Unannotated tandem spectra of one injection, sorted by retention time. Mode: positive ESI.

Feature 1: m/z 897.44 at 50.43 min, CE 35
669.45 327
798.52 999
869.62 326
879.65 25
880.62 31

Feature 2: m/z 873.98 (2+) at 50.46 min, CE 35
636.50 520
674.32 450
732.71 633
765.48 711
768.17 940
1006.67 574
1135.64 380
1236.75 999
1347.78 372
1364.76 680

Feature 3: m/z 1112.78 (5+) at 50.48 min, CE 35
959.11 444
1053.24 542
1171.39 340
1172.04 380
1201.91 447
1224.70 368
1225.40 999
1344.08 414
1437.70 316
1438.63 331

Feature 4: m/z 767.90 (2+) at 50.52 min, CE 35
636.40 355
665.29 313
674.26 999
683.08 320
893.58 613
1006.65 760
1135.69 319
1236.75 458
1289.69 356
1388.78 365

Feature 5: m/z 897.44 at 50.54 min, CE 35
669.49 339
770.53 22
798.47 999
869.63 320
879.68 30
880.68 26

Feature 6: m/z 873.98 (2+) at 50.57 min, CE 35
636.48 430
674.31 416
732.50 470
765.49 821
768.07 807
768.71 479
1006.65 739
1135.78 416
1236.83 999
1364.81 464

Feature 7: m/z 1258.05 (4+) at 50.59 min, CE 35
657.36 438
1185.24 999
1239.67 546
1361.23 587
1458.22 929
1514.12 839
1579.97 949
1704.57 493
1777.63 581
1858.59 530

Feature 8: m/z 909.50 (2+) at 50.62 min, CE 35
760.46 276
761.49 236
765.46 208
893.45 252
1006.62 212
1037.82 679
1038.71 999
1039.63 331
1135.75 229
1236.75 407

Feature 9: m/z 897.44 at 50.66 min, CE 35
669.46 374
770.61 25
797.81 64
798.48 999
869.55 409
879.43 36
880.51 39

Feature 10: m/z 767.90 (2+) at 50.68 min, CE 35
636.47 431
674.23 999
683.10 350
750.65 259
759.07 255
893.50 519
1006.65 640
1135.67 252
1236.74 392
1289.69 295

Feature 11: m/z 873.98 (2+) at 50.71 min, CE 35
636.47 423
674.29 481
732.68 617
765.45 624
768.08 721
1006.62 629
1135.68 479
1236.75 999
1347.89 487
1501.85 416

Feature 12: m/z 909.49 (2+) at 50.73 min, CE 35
760.50 199
761.48 185
765.43 202
893.68 202
1006.63 190
1037.66 505
1038.62 999
1039.66 280
1236.70 389
1364.86 218

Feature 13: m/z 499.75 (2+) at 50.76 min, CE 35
312.20 480
343.28 350
444.35 461
481.02 458
482.18 884
490.87 869
491.56 775
669.48 903
787.49 418
798.53 999

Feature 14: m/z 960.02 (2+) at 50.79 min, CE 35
765.46 660
893.54 594
939.54 514
945.11 523
1006.70 640
1135.76 500
1236.78 999
1347.81 579
1364.74 715
1463.87 544

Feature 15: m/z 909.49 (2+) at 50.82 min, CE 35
760.39 210
761.39 244
824.73 304
893.54 222
1006.77 208
1037.64 539
1038.67 999
1039.74 265
1236.72 353
1364.80 218

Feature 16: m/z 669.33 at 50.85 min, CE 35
327.31 134
343.24 312
466.22 226
554.36 126
571.47 138
597.44 999
639.37 107
641.48 154
651.65 179
652.52 313

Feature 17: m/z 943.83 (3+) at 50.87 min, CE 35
669.50 170
779.57 135
797.64 203
922.91 130
923.60 999
1082.04 137
1090.98 101
1168.77 172
1281.84 106
1352.75 108

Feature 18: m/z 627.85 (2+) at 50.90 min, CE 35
375.27 477
609.16 999
610.27 510
618.97 434
767.45 360
862.47 358
880.52 606
944.79 411
1008.57 610
1107.91 708

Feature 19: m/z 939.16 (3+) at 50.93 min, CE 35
585.10 371
669.43 544
765.50 372
1069.67 399
1168.81 461
1236.82 999
1237.87 464
1281.83 421
1352.83 389
1451.91 623

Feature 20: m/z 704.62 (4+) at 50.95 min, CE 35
526.56 375
585.15 343
641.43 296
676.96 326
732.48 463
768.24 999
824.55 658
874.25 668
890.65 325
960.29 396

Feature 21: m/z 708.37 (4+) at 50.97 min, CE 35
584.98 357
632.62 303
677.29 278
690.29 999
739.81 334
775.09 614
831.55 437
881.03 401
882.53 323
967.07 456

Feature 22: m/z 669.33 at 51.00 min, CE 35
327.10 135
343.20 338
466.33 224
554.51 133
571.49 175
597.48 999
639.58 80
641.51 134
651.41 158
652.38 304

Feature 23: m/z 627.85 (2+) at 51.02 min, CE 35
375.24 425
609.13 999
609.99 380
618.80 355
730.58 356
862.56 524
880.73 404
944.65 342
1008.48 624
1107.68 550

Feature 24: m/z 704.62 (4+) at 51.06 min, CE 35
584.87 305
641.62 278
677.17 383
732.71 681
768.23 999
824.82 722
873.99 294
874.64 231
890.76 269
960.31 335

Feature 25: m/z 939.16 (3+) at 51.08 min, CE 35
585.03 504
669.47 538
1069.69 402
1074.88 394
1168.71 624
1236.81 999
1237.96 576
1281.83 442
1352.83 416
1451.95 563

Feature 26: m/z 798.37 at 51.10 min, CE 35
343.27 37
597.56 27
651.42 31
669.47 999
726.55 31
753.49 34
770.52 276
779.69 24
780.54 103
781.48 116

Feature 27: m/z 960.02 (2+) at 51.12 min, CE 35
765.52 581
893.47 563
938.96 874
944.48 564
945.27 980
1135.70 630
1236.78 999
1347.83 610
1364.75 858
1463.79 658

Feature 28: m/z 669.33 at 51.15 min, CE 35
327.22 125
343.23 281
466.29 178
554.45 130
571.46 169
597.44 999
639.28 96
641.39 124
651.67 169
652.53 231

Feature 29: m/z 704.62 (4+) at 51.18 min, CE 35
535.52 327
585.05 486
641.66 378
732.48 514
768.29 999
824.80 893
857.60 345
874.41 787
890.72 323
909.86 300

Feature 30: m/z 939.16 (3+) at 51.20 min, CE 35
585.06 413
669.45 552
1074.51 480
1091.01 507
1168.78 632
1236.74 999
1237.82 601
1281.83 455
1352.85 431
1451.88 577

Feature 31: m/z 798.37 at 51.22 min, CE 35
343.27 38
456.27 21
571.41 22
651.47 24
669.45 999
726.61 24
753.52 34
770.46 254
780.37 82
781.42 119

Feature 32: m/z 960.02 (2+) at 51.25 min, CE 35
765.43 560
824.54 388
893.62 529
938.61 804
944.92 953
1006.60 445
1236.73 999
1364.86 630
1463.91 572
1534.81 450

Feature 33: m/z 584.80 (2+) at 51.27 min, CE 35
343.26 403
483.30 741
517.32 440
526.29 999
535.40 753
566.36 578
567.18 451
575.99 556
614.40 439
769.28 437

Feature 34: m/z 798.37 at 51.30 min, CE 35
343.19 35
456.37 23
597.49 24
651.42 25
669.44 999
753.54 36
763.47 22
770.58 251
780.56 84
781.60 116

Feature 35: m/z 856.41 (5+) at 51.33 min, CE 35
678.03 307
810.90 692
814.49 197
910.53 297
938.12 231
942.53 418
970.26 183
974.80 999
992.52 739
1017.77 404

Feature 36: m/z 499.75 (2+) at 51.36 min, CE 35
312.25 367
343.18 365
444.26 400
481.03 406
482.14 831
490.80 999
491.45 531
669.39 765
787.54 338
798.54 741

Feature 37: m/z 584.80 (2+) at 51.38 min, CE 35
343.17 346
483.33 707
526.25 999
535.31 791
566.29 625
567.16 496
570.91 311
576.11 453
614.48 502
769.69 416

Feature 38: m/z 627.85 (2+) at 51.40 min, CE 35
375.18 715
609.45 650
618.87 664
730.51 598
862.49 456
880.56 914
944.66 641
1008.25 418
1008.85 482
1107.70 999

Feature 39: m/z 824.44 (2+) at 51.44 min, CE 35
636.41 592
674.36 968
732.56 907
733.23 768
765.46 979
893.58 834
1006.63 999
1135.75 580
1236.73 907
1237.78 677

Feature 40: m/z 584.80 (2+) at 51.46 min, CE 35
343.25 499
483.33 648
517.35 371
526.34 999
535.33 970
566.53 787
567.28 455
575.89 540
614.49 580
769.23 486

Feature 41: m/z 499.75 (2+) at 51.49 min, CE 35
343.23 259
444.32 359
481.17 278
481.92 334
482.55 273
486.03 251
491.10 999
669.48 528
787.51 291
798.54 615

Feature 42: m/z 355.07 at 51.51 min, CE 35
266.53 95
267.14 999
269.03 31
284.44 77
285.12 135
327.39 56
337.14 43
339.18 51

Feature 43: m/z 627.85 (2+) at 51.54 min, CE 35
375.18 648
513.22 348
609.19 992
610.09 378
618.83 738
767.45 339
862.61 535
880.39 999
1008.64 933
1107.67 922

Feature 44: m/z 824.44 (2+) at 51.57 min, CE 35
636.45 434
674.22 635
732.65 999
765.48 648
893.52 595
1006.63 663
1135.67 424
1236.78 872
1402.76 317
1501.87 326

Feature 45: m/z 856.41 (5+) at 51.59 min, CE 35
677.96 226
772.81 142
810.90 530
814.58 196
910.39 258
942.49 337
970.27 172
974.81 999
992.57 556
1017.84 337

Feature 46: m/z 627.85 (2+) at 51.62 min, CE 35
375.18 420
488.44 243
609.04 656
610.35 334
618.82 561
730.68 250
880.55 999
944.63 416
1008.43 725
1107.69 754

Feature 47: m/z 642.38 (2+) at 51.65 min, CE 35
456.38 450
576.05 966
582.94 438
585.20 447
591.93 406
623.61 571
624.48 370
632.67 999
727.55 535
826.08 468

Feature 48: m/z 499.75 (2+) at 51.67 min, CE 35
312.17 279
343.24 191
444.37 371
481.32 268
482.19 556
491.05 999
543.48 222
669.48 480
787.52 226
798.48 586

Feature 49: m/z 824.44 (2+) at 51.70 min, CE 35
636.48 400
673.93 340
674.56 322
732.69 999
765.41 648
893.60 606
1006.71 739
1135.73 423
1236.79 667
1501.86 308

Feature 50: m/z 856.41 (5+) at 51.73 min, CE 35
678.16 328
810.94 657
814.33 183
910.46 234
938.10 171
942.51 443
970.15 179
974.89 999
992.69 630
1017.77 375

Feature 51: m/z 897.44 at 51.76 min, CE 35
669.46 338
770.68 20
798.49 999
869.55 361
879.47 24
880.67 33

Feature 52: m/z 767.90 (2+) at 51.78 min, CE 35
636.51 452
673.96 423
674.69 999
682.99 382
759.06 397
893.58 555
1006.67 723
1007.74 362
1236.71 375
1388.85 318

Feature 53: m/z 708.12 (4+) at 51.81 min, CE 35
584.96 470
641.63 416
677.05 531
739.81 600
740.58 398
775.42 999
776.25 515
832.41 537
881.43 643
895.77 461

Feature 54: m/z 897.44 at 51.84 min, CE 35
669.43 342
798.50 999
869.58 345
879.70 36
880.59 31

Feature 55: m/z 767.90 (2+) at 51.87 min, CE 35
636.52 538
674.01 587
674.66 999
683.12 507
747.51 418
893.56 847
1006.63 861
1135.76 361
1236.74 457
1388.80 387

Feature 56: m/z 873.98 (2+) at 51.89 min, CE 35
636.47 528
732.43 449
765.44 522
768.22 999
893.67 341
1006.62 660
1135.70 406
1236.68 746
1237.73 529
1364.89 561

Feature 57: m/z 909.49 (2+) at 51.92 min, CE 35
732.73 220
760.43 207
765.53 221
824.54 233
1006.69 256
1037.70 559
1038.71 999
1039.73 303
1135.76 218
1236.89 297

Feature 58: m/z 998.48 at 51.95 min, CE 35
669.43 151
798.59 35
897.54 22
926.62 31
953.75 66
954.63 463
970.71 165
980.63 999
981.69 26

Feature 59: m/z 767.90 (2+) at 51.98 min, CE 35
636.50 328
674.43 999
682.96 269
747.38 221
759.09 278
893.55 496
1006.71 533
1135.72 227
1236.68 298
1289.77 235

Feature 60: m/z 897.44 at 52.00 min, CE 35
669.47 335
770.46 22
798.49 999
869.60 350
879.57 34
880.65 36

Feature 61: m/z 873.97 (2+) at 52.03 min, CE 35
636.42 503
674.24 375
732.56 452
765.50 663
768.18 934
1006.62 661
1135.69 506
1236.69 999
1237.74 387
1364.78 484

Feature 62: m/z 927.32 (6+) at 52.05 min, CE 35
758.51 672
780.34 905
827.43 692
858.62 772
894.88 817
903.89 999
1037.75 732
1154.73 839
1157.95 928
1201.30 910

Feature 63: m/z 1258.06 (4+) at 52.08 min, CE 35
701.51 587
1111.41 700
1133.72 645
1200.90 492
1220.12 613
1239.21 603
1239.93 999
1360.86 530
1390.84 994
1517.54 658

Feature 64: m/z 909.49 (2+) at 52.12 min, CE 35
761.51 262
765.45 259
824.91 260
893.55 318
1006.72 316
1037.73 589
1038.66 999
1039.69 310
1236.74 424
1364.77 331

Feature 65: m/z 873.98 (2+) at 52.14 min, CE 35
636.46 422
732.55 574
765.46 654
768.03 765
1006.69 582
1111.69 384
1135.69 461
1236.75 999
1347.76 366
1364.81 442

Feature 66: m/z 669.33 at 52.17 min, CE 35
327.30 130
343.33 305
466.21 205
554.40 146
571.42 162
597.46 999
639.53 72
641.49 140
651.44 155
652.52 260

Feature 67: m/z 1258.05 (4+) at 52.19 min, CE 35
1185.14 727
1361.39 719
1440.84 436
1458.22 999
1514.07 646
1579.93 552
1777.90 785
1785.74 321
1858.48 505
1859.14 638

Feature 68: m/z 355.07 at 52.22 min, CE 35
266.99 999
269.01 26
284.35 53
285.13 144
327.11 57
337.19 40
339.01 44

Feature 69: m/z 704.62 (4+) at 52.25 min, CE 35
535.36 275
584.98 400
641.65 439
677.12 460
732.73 837
768.23 999
824.74 872
874.14 484
890.66 341
960.44 364

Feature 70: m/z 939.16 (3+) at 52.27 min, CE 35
669.46 666
1074.49 669
1090.95 692
1168.77 593
1236.94 999
1237.99 792
1281.83 574
1336.00 530
1352.92 625
1451.91 680

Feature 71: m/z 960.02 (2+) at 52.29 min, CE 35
765.47 492
938.20 546
939.10 560
944.80 686
945.51 485
1006.63 470
1236.74 999
1260.32 762
1364.77 721
1463.89 506

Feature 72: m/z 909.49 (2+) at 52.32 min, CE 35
765.45 265
778.29 244
824.57 290
893.59 315
1037.64 696
1038.64 999
1039.61 340
1135.65 249
1236.74 432
1364.80 357

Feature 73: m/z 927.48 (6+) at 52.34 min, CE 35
894.73 999
903.94 635
957.72 508
1037.68 711
1038.71 533
1129.69 520
1154.46 514
1192.39 658
1198.18 630
1201.40 737

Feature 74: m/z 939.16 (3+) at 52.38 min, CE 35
669.55 601
1069.68 449
1074.97 523
1090.92 592
1168.78 664
1236.62 999
1237.61 762
1281.85 526
1352.82 463
1452.01 614

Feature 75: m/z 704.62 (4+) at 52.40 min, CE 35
641.63 664
677.28 443
732.49 754
768.00 989
768.63 530
824.52 853
825.18 560
874.39 999
890.76 595
960.37 615

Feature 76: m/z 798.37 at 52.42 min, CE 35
343.25 35
456.37 26
597.44 29
651.39 30
669.42 999
726.53 27
753.48 35
770.59 274
780.53 97
781.47 117

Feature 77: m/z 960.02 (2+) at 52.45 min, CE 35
765.51 450
893.56 524
938.19 648
939.13 740
944.82 694
1006.62 536
1236.66 999
1260.31 709
1364.81 717
1463.82 760

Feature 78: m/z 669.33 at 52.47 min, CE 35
327.25 148
343.23 281
466.28 201
554.46 179
571.40 163
597.47 999
639.39 90
641.51 114
651.55 168
652.48 307

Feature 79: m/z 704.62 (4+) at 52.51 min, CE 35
526.59 303
584.97 418
641.59 432
677.18 401
732.64 857
768.27 999
824.85 742
874.38 723
890.69 420
960.46 449

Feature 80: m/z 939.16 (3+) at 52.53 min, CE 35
669.43 704
765.57 486
1069.60 548
1091.54 490
1168.81 654
1236.93 999
1237.83 491
1281.86 595
1352.90 570
1451.96 735

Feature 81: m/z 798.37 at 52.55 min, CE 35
343.26 37
571.48 22
597.53 27
651.38 30
669.44 999
726.57 24
753.57 32
770.50 273
780.53 107
781.46 112

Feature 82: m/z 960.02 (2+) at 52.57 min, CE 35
765.47 525
824.83 785
893.62 722
945.32 763
1006.66 512
1135.67 475
1236.69 999
1364.90 656
1365.87 474
1463.88 659

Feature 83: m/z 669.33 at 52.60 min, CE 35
327.22 172
343.28 295
466.27 220
554.46 138
571.46 221
597.43 999
639.47 112
641.48 146
651.53 186
652.47 344

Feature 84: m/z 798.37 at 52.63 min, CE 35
343.33 39
571.43 25
597.56 25
651.39 26
669.39 999
726.46 29
753.60 41
770.48 274
780.56 86
781.58 114

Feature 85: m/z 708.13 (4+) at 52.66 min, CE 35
535.41 419
585.02 452
641.62 703
739.74 611
740.59 513
775.33 999
776.24 508
831.86 629
832.73 460
881.89 700

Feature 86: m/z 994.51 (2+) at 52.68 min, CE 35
795.67 703
957.40 734
964.55 633
972.21 577
976.41 913
977.44 546
979.01 999
1120.01 599
1193.15 562
1336.59 680

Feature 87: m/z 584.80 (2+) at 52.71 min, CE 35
343.23 402
483.38 663
526.37 999
535.39 876
566.28 494
567.11 692
570.95 332
575.94 446
614.45 571
769.37 386

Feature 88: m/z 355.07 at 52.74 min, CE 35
267.04 999
269.05 23
284.36 50
285.08 162
327.28 54
337.19 36
339.22 35

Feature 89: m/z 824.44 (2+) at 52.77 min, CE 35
636.49 468
674.24 999
732.43 907
733.18 376
765.42 867
893.65 593
1006.63 657
1135.73 609
1236.74 797
1402.80 465

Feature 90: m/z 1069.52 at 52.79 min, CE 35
669.58 282
954.74 46
980.73 60
997.61 174
998.57 143
1023.65 49
1025.57 732
1041.67 999
1051.64 507
1052.68 122

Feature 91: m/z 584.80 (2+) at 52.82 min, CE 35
343.25 525
483.27 875
517.40 395
526.34 999
535.43 970
566.54 858
570.97 379
575.79 389
614.46 562
1051.67 367

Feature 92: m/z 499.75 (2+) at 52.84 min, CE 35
312.16 394
343.31 407
444.24 434
481.17 302
482.15 768
490.82 999
491.43 616
669.48 677
787.58 295
798.49 716

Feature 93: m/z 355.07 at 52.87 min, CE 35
266.99 999
284.30 71
285.05 130
327.07 68
337.06 37
339.04 44

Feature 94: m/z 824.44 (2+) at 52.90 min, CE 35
636.42 574
674.24 917
683.11 464
732.46 979
765.39 953
893.62 727
1006.64 768
1135.73 617
1236.74 999
1402.71 418

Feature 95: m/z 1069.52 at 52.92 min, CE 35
669.51 304
798.62 58
954.64 59
980.67 72
997.64 172
998.78 113
1025.63 677
1041.73 999
1051.69 599
1052.64 148

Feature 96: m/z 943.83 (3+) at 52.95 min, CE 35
669.65 107
798.60 105
917.75 85
923.93 999
1082.99 103
1090.99 87
1168.67 100
1246.01 86
1352.88 119
1353.83 88

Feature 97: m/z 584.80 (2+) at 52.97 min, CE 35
343.22 430
483.31 822
526.38 999
535.36 779
566.32 723
567.23 570
570.90 317
575.97 469
614.45 504
713.57 316

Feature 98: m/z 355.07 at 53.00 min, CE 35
267.04 999
284.26 54
285.10 142
327.25 35
336.59 34
337.27 27
339.16 39

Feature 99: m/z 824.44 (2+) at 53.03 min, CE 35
636.41 342
673.91 320
674.62 454
732.71 999
765.44 810
893.65 529
1006.72 653
1135.71 427
1236.80 725
1402.72 414

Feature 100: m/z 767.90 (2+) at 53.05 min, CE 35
636.42 569
673.90 631
674.53 999
683.07 514
747.41 393
893.59 745
1006.64 988
1135.72 373
1236.75 620
1289.71 490

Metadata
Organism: Homo sapiens
Mass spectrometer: Thermo LTQ XL
Preparation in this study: Sweat pooled, frozen, lyophilized; SDS-PAGE in 2 gels (175 ug peptides or 2 ug protein), slices excised, in-gel digested, reversed-phase nanoLC-MS/MS (Easy-Spray PepMap) on LTQ XL.
Material: sweat
Treatment: exercise on treadmill
Fraction: gel slice J
Method: gel loaded with 2ug_Protein
Project: The in-gel proteomic characterization of exercise-induced sweat - (part III)
Repository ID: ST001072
